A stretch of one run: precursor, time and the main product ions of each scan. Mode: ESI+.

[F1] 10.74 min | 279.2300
M/Z,RA
81.068,12
95.093,14
109.130,11
137.101,18
149.037,21
151.094,17
163.119,7
165.096,14
167.170,7
173.089,6
179.120,13
181.166,10
191.113,6
195.133,15
205.074,100
209.096,24
219.189,6
223.171,23
233.227,6
237.159,5
243.213,48
261.230,89

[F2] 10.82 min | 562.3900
M/Z,RA
177.120,8
325.005,8
343.282,7
431.350,14
432.401,10
471.391,8
474.423,10
475.273,15
481.239,25
486.767,10
487.459,93
488.370,21
489.265,6
499.358,25
502.382,10
506.486,9
517.384,100
518.286,15
521.124,7
526.378,10
544.453,31
545.345,36

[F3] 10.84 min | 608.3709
M/Z,RA
267.246,15
268.216,14
342.077,10
406.150,21
420.339,16
503.142,12
506.534,10
507.433,12
509.452,11
510.441,16
533.419,14
545.398,22
548.178,37
549.192,17
550.295,44
552.324,54
553.371,23
563.364,62
572.415,17
588.668,19
590.381,74
591.314,100

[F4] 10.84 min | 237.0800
M/Z,RA
116.968,100
134.979,12
152.989,3
195.036,95
237.084,5

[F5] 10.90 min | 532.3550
M/Z,RA
319.110,5
375.173,100
431.236,78
487.298,27
532.356,5

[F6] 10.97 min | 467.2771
M/Z,RA
154.988,3
184.096,5
229.108,5
245.076,5
253.161,3
267.219,4
308.935,3
313.275,7
345.853,5
382.375,4
386.187,3
393.091,3
404.330,7
409.046,11
411.153,10
421.424,18
422.439,23
431.337,9
437.808,4
449.249,100
450.256,36
458.496,8

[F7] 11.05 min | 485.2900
M/Z,RA
113.067,4
246.080,5
297.262,9
351.372,4
381.025,9
391.251,6
392.344,11
396.254,22
401.004,4
406.856,8
411.259,7
412.874,4
422.260,29
425.168,6
429.221,26
439.383,5
440.369,26
457.172,4
467.258,48
468.346,100
471.424,6
476.846,5

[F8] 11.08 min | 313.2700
M/Z,RA
85.057,13
95.057,31
111.076,9
123.101,20
125.056,7
129.110,10
148.965,18
151.168,8
183.037,18
201.089,7
204.975,100
213.134,6
237.190,9
239.097,75
249.149,7
253.263,36
257.218,72
267.197,18
271.261,23
281.277,13
295.154,65
296.101,10

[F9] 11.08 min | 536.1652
M/Z,RA
147.066,6
149.045,59
167.056,13
221.084,14
223.064,10
225.043,4
239.095,6
281.051,84
299.062,100
326.966,7
341.018,9
344.976,25
355.070,3
359.029,17
376.175,3
377.180,7
378.181,8
415.037,49
433.241,4
434.243,7
435.248,3
490.310,3

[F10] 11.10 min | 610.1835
M/Z,RA
149.045,17
167.055,3
221.085,27
225.043,2
239.095,13
266.999,4
281.052,14
285.010,30
299.062,19
344.976,4
355.070,100
400.985,12
415.037,9
418.996,6
425.328,4

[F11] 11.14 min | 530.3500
M/Z,RA
155.011,3
198.974,12
199.976,2
247.056,2
313.274,100
393.242,2
437.203,3
438.208,19
449.266,4

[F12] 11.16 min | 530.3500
M/Z,RA
313.260,8
438.282,7
449.337,36
466.053,2
467.278,100
468.210,3
484.431,4
485.333,63
487.475,2
512.453,5
513.371,3

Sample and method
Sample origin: Mus musculus
Mass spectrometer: LTQ Orbitrap Velos
Run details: material: lung; time: 4 days; method: lipidomics LC-MS/MS positive mode, LTQ Orbitrap Velos
Data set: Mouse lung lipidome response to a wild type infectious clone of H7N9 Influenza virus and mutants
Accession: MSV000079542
